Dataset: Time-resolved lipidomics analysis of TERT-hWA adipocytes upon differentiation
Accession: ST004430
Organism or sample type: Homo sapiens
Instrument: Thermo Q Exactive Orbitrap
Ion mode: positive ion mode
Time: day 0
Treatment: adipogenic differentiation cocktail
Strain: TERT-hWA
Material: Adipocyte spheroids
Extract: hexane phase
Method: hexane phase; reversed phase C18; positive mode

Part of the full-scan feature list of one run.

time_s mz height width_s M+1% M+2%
11 686.8204 1.4e4 27 - -
17 452.3578 9.9e3 24 - -
19 418.8807 1.2e4 27 - -
22 313.2741 1.1e4 24 - -
25 632.8027 1.2e4 22 - -
27 293.2108 1.1e4 32 - -
30 313.1622 1.3e4 16 - -
30 438.7944 1.2e4 16 - -
30 256.0872 1.2e4 16 - -
35 378.3219 1.2e4 24 - -
38 688.5221 1.3e4 16 - -
38 702.7915 1.3e4 21 - -
38 365.3461 1.1e4 21 - -
46 692.8358 1.8e5 13 - -
46 702.8641 1.5e5 19 - -
46 478.8448 1.3e5 13 - -
46 410.8567 1.3e5 13 - -
46 760.8228 1.2e5 19 - -
46 614.8192 1.2e5 13 - -
46 546.8323 1.2e5 13 - -
46 457.2776 1.2e5 19 - -
46 342.8692 1.1e5 21 - -
46 558.8582 1.0e5 11 - -
46 490.8702 9.7e4 16 - -
46 344.8660 7.3e4 13 - -
46 480.8415 7.3e4 8 - -
46 412.8538 7.3e4 13 - -
46 251.1647 6.3e4 59 - -
46 335.2223 5.8e4 8 - -
49 474.2918 2.0e5 11 - -
49 460.3119 1.3e5 11 - -
49 272.9448 1.1e5 16 - -
49 257.2225 1.1e5 11 - -
49 300.2782 1.1e5 24 - -
49 504.3385 9.6e4 11 - -
49 380.1976 8.8e4 8 - -
49 258.2068 8.3e4 22 - -
49 340.9322 7.9e4 16 - -
49 408.9199 6.9e4 13 - -
49 271.1155 4.7e4 13 - -
49 770.8515 4.6e4 16 - -
52 260.1860 2.0e5 11 - -
52 296.1705 1.6e5 11 - -
52 368.2624 1.5e5 11 - -
52 290.2329 1.5e5 16 - -
52 269.1373 1.3e5 19 - -
52 306.2285 1.3e5 16 - -
52 326.2534 1.2e5 16 - -
52 262.1653 9.9e4 27 - -
52 257.1362 9.0e4 11 - -
52 260.1497 8.2e4 27 - -
52 283.1524 6.0e4 13 - -
52 316.1757 5.8e4 19 - -
52 272.1493 5.4e4 27 - -
52 346.1849 4.8e4 11 - -
52 308.2070 4.5e4 19 - -
52 267.1212 4.4e4 29 - -
54 278.1602 2.0e5 11 - -
54 302.1595 1.7e5 11 - -
54 294.1551 1.3e5 16 - -
54 293.1964 1.3e5 16 - -
54 310.2228 1.0e5 19 - -
54 288.1809 8.3e4 22 - -
54 295.2276 6.8e4 8 - -
54 274.1652 6.0e4 35 - -
54 278.1966 5.9e4 11 - -
54 293.1737 4.3e4 40 - -
54 276.1810 4.1e4 40 - -
57 266.1966 8.3e4 22 - -
57 337.1984 6.6e4 11 - -
57 337.2346 5.4e4 27 - -
57 280.2484 4.9e4 24 - -
57 360.2009 4.0e4 16 - -
57 352.2486 3.1e4 13 - -
57 334.1866 2.9e4 22 - -
59 300.2537 1.5e5 11 - -
59 332.2435 1.0e5 27 - -
59 302.1967 9.4e4 27 - -
59 298.2379 9.3e4 8 - -
59 304.2123 7.9e4 24 - -
59 340.2122 7.5e4 11 - -
59 330.2279 7.2e4 29 - -
59 299.1837 7.1e4 11 - -
59 284.2223 7.1e4 27 - -
59 272.2224 6.6e4 38 - -
59 374.2179 6.1e4 13 - -
59 376.2336 5.3e4 29 - -
59 342.2640 3.3e4 37 - -
59 348.2024 3.3e4 35 - -
62 432.2388 1.7e5 8 - -
62 498.3951 1.7e5 8 - -
62 360.0880 1.3e5 11 - -
62 272.2587 1.3e5 13 - -
62 304.1763 1.2e5 13 - -
62 256.1909 1.1e5 13 - -
62 304.3002 1.1e5 8 - -
62 415.2122 1.0e5 8 - -
62 358.2229 9.7e4 24 - -
62 311.1856 9.7e4 16 - -
62 362.0850 9.0e4 13 - -
62 302.2329 7.3e4 27 - -
62 297.1699 6.6e4 19 - -
62 253.1436 6.4e4 19 - -
62 288.2536 5.6e4 24 - -
62 330.2642 5.5e4 51 - -
62 674.5068 5.4e4 11 - -
62 270.2067 5.3e4 13 - -
62 295.1535 5.2e4 16 - -
62 250.2097 4.9e4 11 - -
62 370.2228 4.6e4 21 - -
62 268.1546 3.7e4 19 - -
62 271.1539 3.1e4 29 - -
62 469.3940 3.0e4 27 - -
62 254.2118 2.9e4 16 - -
65 301.1649 1.5e5 11 - -
65 346.2228 1.2e5 13 - -
65 323.1470 9.4e4 16 - -
65 308.7628 5.4e4 19 - -
65 281.1381 4.6e4 16 - -
65 400.7496 4.6e4 51 - -
65 266.1390 4.4e4 35 - -
65 342.7902 3.8e4 58 - -
65 424.6804 3.7e4 19 - -
65 306.7658 3.4e4 16 - -
65 402.3584 3.2e4 85 - -
65 327.3818 3.1e4 27 - -
65 328.2850 2.9e4 171 - -
65 484.6363 2.8e4 13 - -
65 291.8308 2.7e4 21 - -
65 328.1745 2.6e4 16 - -
65 257.1742 2.6e4 27 - -
68 340.7937 1.2e5 64 - -
68 456.7113 1.0e5 37 - -
68 398.7525 9.7e4 40 - -
68 324.7352 8.1e4 24 - -
68 382.6940 7.2e4 19 - -
68 454.7143 6.0e4 37 - -
68 322.7383 5.3e4 21 - -
68 442.6501 5.2e4 19 - -
68 440.6530 5.1e4 16 - -
68 384.6911 5.1e4 21 - -
68 326.7323 4.7e4 24 - -
68 258.8182 4.6e4 37 - -
68 516.6677 4.3e4 29 - -
68 250.8042 4.0e4 19 - -
68 466.6671 3.6e4 37 - -
68 290.1603 3.4e4 24 - -
68 284.8498 3.2e4 88 - -
68 406.7112 3.2e4 45 - -
68 524.6259 3.0e4 24 - -
68 745.7587 2.9e4 11 - -
68 512.6735 2.8e4 29 - -
68 402.7645 2.8e4 43 - -
68 500.6090 2.8e4 16 - -
68 264.7796 2.7e4 16 - -
68 257.1901 2.6e4 29 - -
68 307.8031 2.4e4 11 - -
68 508.6538 2.1e4 13 - -
68 284.8315 2.0e4 16 - -
70 286.2016 1.3e5 21 - -
70 256.8210 9.0e4 37 - -
70 281.1750 7.7e4 35 - -
70 396.7556 6.9e4 45 - -
70 458.7085 5.8e4 40 - -
70 514.6702 5.5e4 29 - -
70 380.6970 4.1e4 19 - -
70 326.2329 3.9e4 48 - -
70 572.6288 3.9e4 29 - -
70 353.1944 3.8e4 13 - -
70 266.7765 3.6e4 21 - -
70 408.7081 3.6e4 40 - -
70 310.7598 3.4e4 24 - -
70 558.5679 2.8e4 13 - -
70 582.5843 2.4e4 16 - -
70 450.6946 2.3e4 11 - -
70 542.5950 2.3e4 13 - -
70 556.5703 2.0e4 13 - -
70 584.5813 1.9e4 13 - -
73 328.1335 1.9e5 8 - -
73 351.2493 1.6e5 8 - -
73 269.1751 1.6e5 11 - -
73 314.2327 1.6e5 24 - -
73 376.2699 1.3e5 19 - -
73 314.7798 1.1e5 32 - -
73 372.2387 9.5e4 24 51 -
73 400.2699 8.9e4 24 - -
73 254.8240 7.6e4 37 - -
73 316.7769 7.0e4 32 - -
73 321.2426 5.6e4 21 - -
73 344.2434 5.6e4 43 - -
73 279.1958 5.2e4 21 - -
73 374.7355 4.9e4 29 - -
73 290.7937 4.1e4 72 - -
73 574.6259 3.7e4 32 - -
73 370.7415 3.1e4 27 - -
73 331.2117 2.8e4 11 - -
73 350.7496 2.7e4 50 - -
73 368.8225 2.7e4 74 - -
73 540.6844 2.6e4 35 - -
73 468.6642 2.5e4 32 - -
73 630.5874 2.4e4 27 - -
73 526.6230 2.4e4 24 - -
73 518.6646 2.0e4 13 - -
76 370.2593 1.5e5 13 - -
76 338.7968 1.2e5 64 - -
76 282.8351 1.1e5 107 - -
76 307.2481 7.2e4 16 - -
76 315.1362 7.1e4 16 - -
76 324.2749 6.6e4 24 - -
76 312.7827 6.3e4 37 - -
76 432.6946 4.5e4 35 - -
76 364.2337 3.6e4 182 - -
76 732.5478 3.3e4 19 - -
76 267.9179 2.4e4 75 - -
76 428.7007 2.2e4 21 - -
76 434.6917 2.1e4 21 - -
76 488.6563 2.1e4 16 - -
76 632.5845 2.1e4 27 - -
76 460.7066 2.1e4 19 - -
76 306.2282 1.8e4 16 - -
78 280.8381 1.8e5 96 - -
78 271.1698 8.2e4 11 - -
78 316.2487 7.8e4 35 - -
78 402.2858 5.7e4 13 - -
78 430.6974 4.8e4 37 - -
78 348.7525 3.5e4 40 - -
81 253.1801 1.8e5 11 - -
81 283.1907 1.2e5 13 - -
81 328.2486 1.2e5 13 - -
81 325.2012 1.1e5 16 - -
81 306.2643 1.0e5 11 - -
81 414.2855 7.8e4 16 - -
81 267.1598 7.0e4 32 - -
81 251.1282 5.9e4 13 - -
81 373.1397 5.8e4 588 - -
81 328.0818 3.5e4 53 - -
81 358.2596 3.4e4 11 - -
81 323.1863 3.4e4 13 - -
81 490.6533 2.5e4 13 - -
81 257.0998 2.3e4 16 - -
81 290.1349 2.2e4 66 - -
84 368.2800 1.9e5 11 - -
84 316.2123 7.8e4 19 - -
84 299.1758 7.6e4 13 - -
84 348.2743 7.2e4 16 - -
84 265.1803 4.7e4 21 - -
84 368.2437 4.7e4 13 - -
84 424.7665 3.6e4 107 - -
84 374.2543 3.4e4 48 - -
84 790.5900 3.0e4 11 - -
84 432.7251 2.5e4 48 - -
86 370.2019 1.7e5 16 - -
86 325.1439 1.5e5 11 - -
86 304.3002 1.3e5 13 - -
86 334.2228 1.2e5 13 - -
86 341.1367 9.2e4 11 - -
86 277.2162 3.9e4 19 - -
86 287.2005 3.5e4 27 - -
86 280.2485 3.1e4 32 - -
86 342.1702 2.8e4 13 - -
86 285.1851 2.8e4 16 - -
86 322.8115 2.7e4 72 - -
86 281.8431 2.0e4 19 - -
86 371.3162 1.8e4 24 - -
86 346.2956 1.4e4 11 - -
89 266.2120 1.7e5 8 - -
89 498.3950 1.3e5 13 - -
89 422.7697 4.7e4 163 - -
89 273.8615 4.4e4 75 - -
89 482.7255 3.9e4 61 - -
89 386.2910 3.2e4 19 - -
89 382.7675 2.3e4 50 - -
89 294.1702 2.1e4 19 - -
89 484.7602 1.9e4 19 - -
89 283.8402 1.8e4 27 - -
89 440.7265 1.5e4 16 - -
92 378.3008 1.4e5 11 - -
92 350.2693 1.4e5 11 - -
92 299.1621 1.2e5 11 - -
92 360.1809 9.9e4 8 - -
92 308.2225 9.7e4 11 - -
92 364.2851 8.7e4 11 - -
92 366.2645 7.2e4 13 - -
92 337.2366 4.6e4 16 - -
92 406.7844 4.3e4 174 - -
92 302.1544 3.7e4 11 - -
92 292.7909 3.5e4 58 - -
92 480.7286 3.4e4 88 - -
92 374.7662 3.2e4 83 - -
92 336.8518 2.8e4 96 - -
92 361.1989 2.8e4 13 - -
92 426.8016 2.6e4 145 - -
92 360.2749 2.6e4 21 - -
92 428.3015 2.6e4 24 - -
92 450.7552 2.1e4 21 - -
92 258.2432 1.9e4 21 - -
92 375.0669 1.8e4 24 - -
94 354.2279 1.6e5 13 - -
94 337.2013 1.6e5 11 - -
94 290.2847 6.2e4 16 - -
94 293.2108 3.1e4 99 - -
94 398.2543 2.3e4 26 - -
94 307.1902 2.1e4 24 - -
94 326.8231 2.1e4 37 - -
94 408.2601 2.0e4 32 - -
94 328.8203 1.6e4 32 - -
97 364.8107 8.6e4 201 24 44
97 378.3217 7.8e4 11 - -
97 340.2849 4.0e4 16 - -
97 382.8376 3.9e4 123 - -
97 368.3164 2.9e4 13 - -
97 281.2113 2.8e4 37 - -
97 326.2692 2.7e4 50 - -
99 351.0998 1.3e5 11 - -
99 251.2008 8.5e4 13 - -
99 278.8937 6.8e4 193 - -
99 330.1704 5.3e4 16 - -
99 286.2745 4.6e4 26 - -
99 268.8648 2.2e4 50 - -
99 358.7809 2.1e4 66 - -
99 357.2834 1.9e4 11 - -
102 372.2750 7.5e4 19 - -
102 290.2330 5.8e4 13 - -
102 551.3965 5.2e4 13 - -
102 448.3191 2.4e4 11 - -
105 529.3832 8.0e4 13 53 -
105 314.3057 4.7e4 24 - -
107 485.3568 1.6e5 16 58 -
107 507.3701 1.3e5 13 48 -
107 269.2110 1.1e5 13 - -
107 289.2164 4.1e4 26 - -
107 324.8086 3.6e4 91 - -
107 430.3173 3.0e4 26 - -
107 284.8380 2.8e4 102 - -
107 528.4118 2.8e4 13 - -
107 342.8289 2.5e4 129 - -
107 352.8245 2.3e4 110 - -
110 262.8882 1.3e5 182 - -
110 368.2929 1.1e5 10 - -
110 492.3176 9.5e4 10 - -
110 340.2614 7.9e4 10 - -
110 464.2863 6.3e4 10 - -
110 908.6528 5.9e4 13 57 -
110 408.7812 4.1e4 161 - -
110 952.6791 3.0e4 10 - -
110 390.7991 2.8e4 91 - -
110 285.9643 2.3e4 24 - -
110 408.3327 2.3e4 34 - -
110 790.5538 1.8e4 10 - -
110 412.7810 1.7e4 34 - -
113 342.1680 1.3e5 10 - -
113 265.1440 1.1e5 10 - -
113 864.6268 1.0e5 16 49 -
113 352.2487 1.0e5 10 - -
113 310.2017 9.9e4 10 - -
113 338.2326 5.1e4 16 - -
113 702.5007 5.0e4 19 - -
113 334.8372 4.0e4 158 - -
113 339.2534 3.8e4 24 - -
113 746.5274 3.6e4 10 - -
113 354.2645 3.2e4 16 - -
113 458.7867 2.9e4 64 - -
113 404.8393 2.9e4 94 - -
113 264.8529 2.8e4 48 - -
113 257.2115 2.6e4 16 - -
113 302.2694 2.5e4 26 - -
113 484.3854 2.4e4 13 - -
113 352.7843 2.3e4 58 - -
113 266.8499 2.2e4 42 - -
113 356.3890 2.0e4 45 - -
115 820.6004 1.9e5 16 49 -
115 281.1731 1.6e5 11 - -
115 276.2175 8.1e4 11 - -
115 658.4749 6.7e4 19 - -
115 350.8223 5.7e4 158 - -
115 346.8804 4.2e4 225 - -
115 440.3592 4.0e4 11 - -
115 384.2084 3.7e4 16 - -
115 396.3329 3.3e4 24 - -
115 300.8223 3.3e4 102 - -
118 273.1852 1.4e5 16 20 -
118 318.2431 7.7e4 13 - -
118 397.3042 5.7e4 13 - -
118 404.8201 5.7e4 180 - -
118 336.1953 5.6e4 21 - -
118 392.7961 3.8e4 155 - -
118 490.7579 2.0e4 34 - -
121 386.2907 1.2e5 13 - -
121 614.4483 9.5e4 19 39 -
121 488.3589 3.5e4 16 - -
121 307.8572 3.3e4 163 - -
121 262.2533 2.3e4 75 - -
123 570.4223 1.5e5 19 30 -
123 277.2164 9.5e4 11 - -
123 275.2374 4.2e4 16 - -
123 444.3323 4.0e4 21 - -
123 338.3056 4.0e4 13 - -
123 372.3108 3.9e4 21 - -
123 327.2168 2.4e4 16 - -
123 422.8091 2.2e4 62 - -
